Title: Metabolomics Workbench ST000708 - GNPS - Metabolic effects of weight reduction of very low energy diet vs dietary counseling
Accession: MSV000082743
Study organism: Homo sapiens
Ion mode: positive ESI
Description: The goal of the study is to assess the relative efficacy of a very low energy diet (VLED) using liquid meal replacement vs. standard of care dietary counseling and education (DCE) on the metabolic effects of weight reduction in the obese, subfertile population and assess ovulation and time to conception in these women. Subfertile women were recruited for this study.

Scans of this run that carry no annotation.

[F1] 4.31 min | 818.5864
# m/e|Abundance
818.5858|100
800.5764|17
759.4503|4
718.5217|1
635.4613|3
184.0728|10

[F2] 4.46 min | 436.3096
# m/e|Abundance
436.3091|100
419.3657|2
418.3580|3
394.2847|2
391.2829|12
376.3203|5
376.2888|47
374.3052|2
374.2636|5
366.2697|2
324.2292|2
317.1865|3
268.1635|1
261.1485|2
194.1239|1
167.0321|1
149.0233|10
98.9808|1

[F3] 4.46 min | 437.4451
# m/e|Abundance
437.4496|55
420.2651|7
419.3900|23
407.2667|5
392.2841|18
377.2903|100
376.2895|12
375.2641|5
347.2866|6
318.1822|6
317.1746|12
291.2960|4
168.1344|4
150.0262|7
142.0814|4
100.1128|69
88.1147|10
83.0925|6

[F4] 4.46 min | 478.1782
# m/e|Abundance
371.1088|4
371.0901|9
355.0691|11
297.0781|3
281.0545|9
223.0618|3
221.0939|2
207.0360|4
88.1132|100
88.0801|5

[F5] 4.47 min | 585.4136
# m/e|Abundance
585.4105|100
583.5411|6
555.4583|2
525.2191|1
436.3081|3
341.1693|4
109.1157|1

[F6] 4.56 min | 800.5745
# m/e|Abundance
800.5741|65
782.5649|100
184.0732|18

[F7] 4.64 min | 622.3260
# m/e|Abundance
566.2496|81
565.2475|11
510.1881|100
509.1851|33
454.1264|25
453.1227|13
434.1591|5
433.1547|7
398.0636|4
397.0571|5
336.1802|12
335.1763|12
280.1174|11
279.1148|12
272.2078|10
271.2055|9
224.0543|8
223.0515|16

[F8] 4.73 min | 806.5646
# m/e|Abundance
806.5611|100
804.0028|1
788.6031|1
788.5544|12
747.4904|1
746.2819|1
644.2986|1
623.5108|1
621.3045|1
566.3141|1
509.1879|1
186.1588|1
185.1626|1
184.0722|14
125.0008|1

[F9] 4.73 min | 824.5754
# m/e|Abundance
824.5762|85
806.5663|100
184.0719|23

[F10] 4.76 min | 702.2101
# m/e|Abundance
702.2131|100
667.1708|12
651.1465|2
644.2986|7
519.1376|3
503.1048|2
463.1275|2
445.1185|41
429.0879|44
371.1000|57
355.0699|54
341.0180|27
315.0926|3
297.0820|9
281.0501|20
266.9982|11
223.0631|12
207.0307|4

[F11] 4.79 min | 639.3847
# m/e|Abundance
622.3124|100
621.3083|2
566.2507|24
565.2462|4
510.1880|25
509.1847|10
454.1255|6
453.1217|4
336.1804|4
335.1756|3
280.1170|2
279.1138|3
272.2087|2
223.0510|3

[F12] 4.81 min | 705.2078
# m/e|Abundance
705.2112|100
670.1749|13
645.3013|15
448.1193|13
447.1146|9
446.1166|8
432.0846|13
431.0891|11
430.0919|9
374.0997|11
373.0995|15
372.1007|15
371.1023|9
358.0674|13
357.0669|15
356.0703|15
355.0693|10
343.0147|8

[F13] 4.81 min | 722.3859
# m/e|Abundance
663.4572|5
621.3067|100
565.2462|6
539.4521|3
509.1847|6
102.1283|82

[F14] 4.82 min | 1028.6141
# m/e|Abundance
638.3429|30
621.3105|100
565.2448|8
509.1921|2
391.2865|2
279.1148|3

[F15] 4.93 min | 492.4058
# m/e|Abundance
492.4023|78
475.2917|41
419.2354|25
411.0957|4
391.2787|8
363.1700|39
307.1184|3
307.1033|10
251.0464|8
236.2332|2
149.0239|6
102.1287|100
100.1139|4
60.0828|2

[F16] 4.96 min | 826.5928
# m/e|Abundance
826.5870|100
809.5103|3
808.5780|94
549.4893|17
184.0725|18

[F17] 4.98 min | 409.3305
# m/e|Abundance
409.3289|91
392.3160|11
392.2871|100
391.3140|22
349.0188|9
279.1556|6
265.1870|29
229.1491|17
195.1115|7
177.0937|28
167.0427|8
165.0893|10
151.0741|21
150.0289|22
149.0233|46
99.1184|8
93.0734|7
71.0882|7

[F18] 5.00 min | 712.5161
# m/e|Abundance
712.5246|68
677.4923|100
184.0872|12
184.0633|17
88.1174|14

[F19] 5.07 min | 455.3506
# m/e|Abundance
455.3557|38
438.4323|11
414.2775|100
413.2815|7
413.2643|15
395.2220|6
281.2938|2

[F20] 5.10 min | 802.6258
# m/e|Abundance
784.5828|100
184.0727|18

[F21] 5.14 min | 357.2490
# m/e|Abundance
357.2507|100
348.2628|32
348.2389|18
340.3581|19
271.9962|3
238.1310|5
236.2392|11
230.1628|8
222.0219|17
184.0759|9
162.9481|68
118.9296|6
118.9199|20
104.1078|4
95.0866|3

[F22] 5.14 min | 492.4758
# m/e|Abundance
492.4716|99
475.2968|66
474.4855|10
419.2346|37
391.2907|5
391.2750|5
363.1698|45
307.1312|17
307.1052|21
282.2801|7
264.2674|23
254.2492|7
254.2413|8
236.2381|54
224.2399|7
149.0198|8
102.1274|100
60.0800|3

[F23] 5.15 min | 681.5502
# m/e|Abundance
681.5494|100
622.4749|30
621.3065|2
509.1851|1
498.4851|13
492.4867|1
474.4622|2
468.4878|2
468.4677|2

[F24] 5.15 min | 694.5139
# m/e|Abundance
694.5160|100
692.3090|2
665.4760|4
665.0063|1
664.9750|4
654.4420|2
654.4084|2
654.3848|1
624.4000|1
610.3842|2
579.5682|1
579.5310|18
492.4734|8
474.4665|9
448.7820|1
444.2145|1
346.0138|3
280.2607|3

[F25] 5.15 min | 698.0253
# m/e|Abundance
698.0231|9
639.4527|100
638.4521|49
515.4620|47
514.4567|29
492.4708|3
146.9833|3

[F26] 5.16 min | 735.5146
# m/e|Abundance
735.5217|100
705.5622|4
705.5073|4
705.4927|4
697.5285|36
677.5695|3
677.5420|5
676.4949|8
676.4545|13
675.9565|3
639.4509|3
638.4483|5
552.4844|3
552.4702|8
514.4394|3
185.0797|3
184.0732|3
184.0675|6

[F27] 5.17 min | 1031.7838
# m/e|Abundance
1031.7939|100
1028.4923|3
1001.4587|8
971.4828|8
729.3331|2
724.5305|7
698.5223|14
694.4907|9

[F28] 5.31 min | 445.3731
# m/e|Abundance
445.3691|100
429.0859|4
428.3653|39
428.3042|3
427.3695|9
417.3697|12
403.3477|5
389.3093|3
385.3470|4
341.0236|10
307.3213|3
307.2941|9
289.2914|3
289.2709|3
217.1274|9
166.0890|5
151.0722|6
149.1337|3

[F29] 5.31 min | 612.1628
# m/e|Abundance
612.1683|79
595.1760|3
595.1321|35
594.1663|2
373.0816|6
371.1022|6
355.0704|85
299.0581|10
297.0804|63
296.1377|4
281.0504|100
266.9994|10
265.0129|3
223.0639|27
207.0310|14
190.9983|3

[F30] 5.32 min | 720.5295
# m/e|Abundance
720.5319|100
718.2466|1
691.4912|2
690.9945|6
681.4407|1
680.4376|2
680.4088|1
661.4608|1
654.4150|1
650.4125|1
519.5081|2
518.4977|10
500.4800|11
461.7833|2
345.9950|1
280.2633|2
262.2507|1
184.0708|2

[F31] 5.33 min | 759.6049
# m/e|Abundance
757.1563|2
724.5383|7
701.5560|100
700.4808|4
699.5465|13
699.3120|3
576.5145|3
185.0761|8
184.0711|59

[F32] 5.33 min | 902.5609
# m/e|Abundance
902.5700|23
885.5555|17
625.5167|100
339.2902|5

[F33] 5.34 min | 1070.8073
# m/e|Abundance
1070.8029|100
1067.3759|1
863.5027|1
863.4571|2
725.5659|1
724.5443|4
723.5401|6
720.5324|1
720.5101|1
701.5515|1
698.5284|1
690.9932|2
666.4561|1
665.5018|1
664.4609|2
518.4985|1
500.4970|1
500.4638|1

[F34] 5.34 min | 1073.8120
# m/e|Abundance
1073.8199|56
1043.3949|2
725.5392|2
724.5252|9
723.5365|100
665.4807|6
664.4649|12
540.4628|5

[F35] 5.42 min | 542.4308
# m/e|Abundance
542.4305|100
525.3524|2
507.3387|10
495.3001|2
483.2432|1
359.2538|1
253.0389|1
235.0228|1
225.0048|3
222.9956|1
196.9782|1
165.0900|2
114.0660|30
101.0590|1

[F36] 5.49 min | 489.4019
# m/e|Abundance
454.3447|23
429.3706|100
317.1041|29
305.2438|28
165.0912|7
59.0621|4

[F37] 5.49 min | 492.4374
# m/e|Abundance
492.4386|100
475.2989|87
447.3468|11
429.3867|38
429.3690|71
419.2430|20
419.2250|15
391.2840|13
363.1907|13
363.1759|18
363.1675|22
307.1102|37
282.1870|4
251.0613|4
251.0466|14
149.0256|10
102.1294|81
101.1140|17

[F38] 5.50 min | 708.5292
# m/e|Abundance
708.5308|100
691.5093|1
679.5101|4
678.9930|4
678.9761|1
668.4459|3
649.5057|2
649.4500|1
642.4279|1
638.4238|3
506.4966|11
489.4848|1
488.4799|8
455.8012|2
346.0057|1
280.2579|2
250.2494|1
184.0643|1

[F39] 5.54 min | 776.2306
# m/e|Abundance
776.2305|100
741.1909|18
717.4403|22
593.4508|19
519.1391|4
503.1063|16
445.1164|22
429.0860|21
415.0367|2
389.1116|3
371.1013|37
355.0691|39
341.0175|14
297.0791|5
281.0491|16
266.9965|6
223.0636|5
207.0311|2

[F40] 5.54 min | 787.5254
# m/e|Abundance
787.5237|100
770.5579|1
769.6130|4
769.5650|2
729.5958|1
728.4792|2
727.5043|3
711.5424|1
711.5236|1
646.4888|2
604.5049|4
601.5439|4
503.3162|2
503.2908|4
444.2191|4
397.2701|1
185.0772|3
184.0724|12

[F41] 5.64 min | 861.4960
# m/e|Abundance
861.5073|100
844.5060|7
844.4507|4
843.5998|3
803.5977|2
803.5450|8
802.5246|3
801.5176|10
801.4734|2
779.5522|2
776.5679|3
776.5176|23
753.5193|2
743.4678|2
717.4675|2
717.4263|2
593.4596|3
264.2737|2

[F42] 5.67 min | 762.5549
# m/e|Abundance
762.5564|100
760.1259|2
704.5926|1
704.5718|1
703.4761|1
621.4880|16
579.4813|1
577.5241|2
219.1764|1
184.0725|15

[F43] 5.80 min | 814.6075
# m/e|Abundance
814.6093|26
796.6129|5
756.5517|100
755.4623|3
631.4655|4
627.5370|5
184.0727|13

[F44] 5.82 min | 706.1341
# m/e|Abundance
704.3374|2
688.5789|2
187.0816|4
186.0780|29
185.0761|45
184.0731|100
125.0006|3

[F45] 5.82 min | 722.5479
# m/e|Abundance
722.5465|100
720.2332|3
693.5146|2
693.0163|6
682.4736|1
682.4299|2
638.4315|1
521.5259|1
521.5057|1
520.5078|9
503.5026|1
502.4951|10
462.7932|2
433.2476|1
346.0125|2
280.2636|2
264.2613|1
184.0715|2

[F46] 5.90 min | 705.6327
# m/e|Abundance
703.3293|4
687.5679|6
186.0773|18
185.0759|39
184.0731|100
124.9993|3

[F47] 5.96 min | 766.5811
# m/e|Abundance
728.5191|9
707.4621|100
625.5084|35
583.4695|74
561.4886|17
184.0726|9
146.9822|9

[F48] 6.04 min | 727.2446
# m/e|Abundance
725.2220|4
668.4932|100
586.4891|21
585.4907|2
544.5037|43
543.5046|2
522.5266|3
184.0739|14

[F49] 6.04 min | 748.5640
# m/e|Abundance
748.5587|100
746.1692|1
731.6082|1
730.5519|1
719.5129|1
719.0263|3
709.4821|1
708.4775|1
708.4542|1
607.5059|2
546.5216|5
529.5144|1
528.5109|4
386.2799|1
308.2927|1
186.0775|1
185.0803|1
184.0736|4

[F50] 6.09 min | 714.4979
# m/e|Abundance
714.4899|38
573.4824|100
571.6529|2
313.2796|6
184.0723|19

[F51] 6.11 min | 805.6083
# m/e|Abundance
803.0176|5
782.5705|25
781.5443|4
746.4831|76
745.4666|4
622.4882|59
621.4860|11
600.5194|5
600.5009|5
184.0732|100
146.9804|5

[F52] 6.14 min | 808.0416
# m/e|Abundance
806.0006|2
804.9933|2
186.0773|3
185.0757|18
184.0728|100
124.9993|4

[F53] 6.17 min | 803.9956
# m/e|Abundance
801.9903|3
784.5951|4
783.5659|13
782.5685|12
745.4784|100
621.4832|95
599.5002|7
184.0726|22
146.9807|3

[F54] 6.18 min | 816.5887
# m/e|Abundance
816.5845|100
758.5659|89
184.0727|20

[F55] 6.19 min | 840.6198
# m/e|Abundance
840.6180|23
782.5668|100
184.0728|11

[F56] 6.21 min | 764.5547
# m/e|Abundance
623.5025|100
579.5338|36
184.0727|4

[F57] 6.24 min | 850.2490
# m/e|Abundance
850.2479|100
815.2429|3
815.1994|14
790.4840|5
782.5714|19
579.5213|3
577.1284|3
503.1062|7
445.1153|18
429.0917|14
371.1012|30
355.0692|34
341.0200|10
297.0772|3
281.0479|11
266.9965|4
223.0676|4
184.0733|4

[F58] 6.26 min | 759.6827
# m/e|Abundance
757.1495|23
576.5022|4
503.3304|2
497.3407|6
496.3383|4
185.0739|42
184.9628|6
184.8577|8
184.0719|100
166.0615|3
124.9993|12
86.0974|5

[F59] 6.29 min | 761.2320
# m/e|Abundance
759.1489|6
758.5683|4
187.0801|4
186.0779|30
185.0761|41
184.0735|100
124.9997|3

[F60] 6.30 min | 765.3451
# m/e|Abundance
624.5007|100
623.5029|7
582.5138|3
580.5312|71
579.5289|14

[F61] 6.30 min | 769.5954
# m/e|Abundance
769.5865|43
759.5776|3
758.5658|12
752.5546|5
721.4762|3
597.4793|3
580.5369|100
579.5370|10
184.0731|10

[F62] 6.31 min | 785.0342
# m/e|Abundance
785.0350|2
783.0795|2
185.0765|10
184.0735|100
124.9997|3

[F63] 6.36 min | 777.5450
# m/e|Abundance
777.5430|100
775.0795|1
772.4994|1
769.5558|1
737.4408|1
718.4735|1
664.2573|2
649.4213|3
637.4157|1
605.5481|5
575.5045|4
503.3333|2
502.3281|14
490.2893|1
479.3357|1
478.3253|10
443.2555|1
184.0723|3

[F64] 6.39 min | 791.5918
# m/e|Abundance
789.0550|4
650.5189|80
649.5177|5
606.5546|17
185.0750|13
184.0724|100

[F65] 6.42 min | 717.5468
# m/e|Abundance
576.5060|100
575.5054|7
184.0729|29

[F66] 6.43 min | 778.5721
# m/e|Abundance
778.5650|100
776.0754|1
637.5139|24
579.5327|23
184.0728|11

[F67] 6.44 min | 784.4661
# m/e|Abundance
782.0811|24
601.5156|3
522.3533|5
502.3258|2
496.3370|4
185.1680|6
185.0672|4
184.9615|6
184.8575|6
184.0726|100
166.0625|2
124.9997|11
86.0977|4

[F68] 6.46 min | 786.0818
# m/e|Abundance
784.0815|4
783.0810|2
186.0768|7
185.0756|28
184.0729|100
124.9997|4

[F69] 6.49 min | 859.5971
# m/e|Abundance
859.6041|100
856.8987|2
834.6002|1
807.5974|2
786.5692|3
785.6065|1
785.5590|1
784.5895|3
784.5565|2
772.6487|1
772.5801|30
760.5906|2
759.5697|2
758.5840|10
758.5620|16
602.2629|1
185.0895|1
184.0716|12

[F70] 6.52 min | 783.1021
# m/e|Abundance
781.0767|4
185.0754|11
184.0728|100

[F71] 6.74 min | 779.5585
# m/e|Abundance
779.5602|100
777.0618|1
739.4537|1
720.5650|1
720.5313|5
666.2770|2
651.9366|2
651.4349|4
638.5605|2
638.4181|1
596.5383|4
578.5040|1
577.5226|5
523.3110|1
505.3574|1
504.3444|12
491.3018|1
478.3298|9

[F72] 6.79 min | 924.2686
# m/e|Abundance
924.2641|100
889.2229|13
837.6092|1
798.6028|1
651.1481|1
519.1372|2
503.1095|4
445.1156|14
429.0888|17
415.0297|1
371.1013|19
355.0684|22
341.0181|8
297.0779|3
281.0508|6
266.9922|1
223.0634|3
221.0889|2

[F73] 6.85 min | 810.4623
# m/e|Abundance
808.0145|30
627.5298|3
526.3252|5
524.3682|10
506.3558|3
185.1688|7
185.0663|8
184.9645|6
184.8581|9
184.0724|100
166.0622|3
124.9996|12
86.0980|5

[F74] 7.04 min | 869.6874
# m/e|Abundance
869.6841|9
851.6713|3
811.6035|47
810.5869|5
786.6014|100
184.0724|13
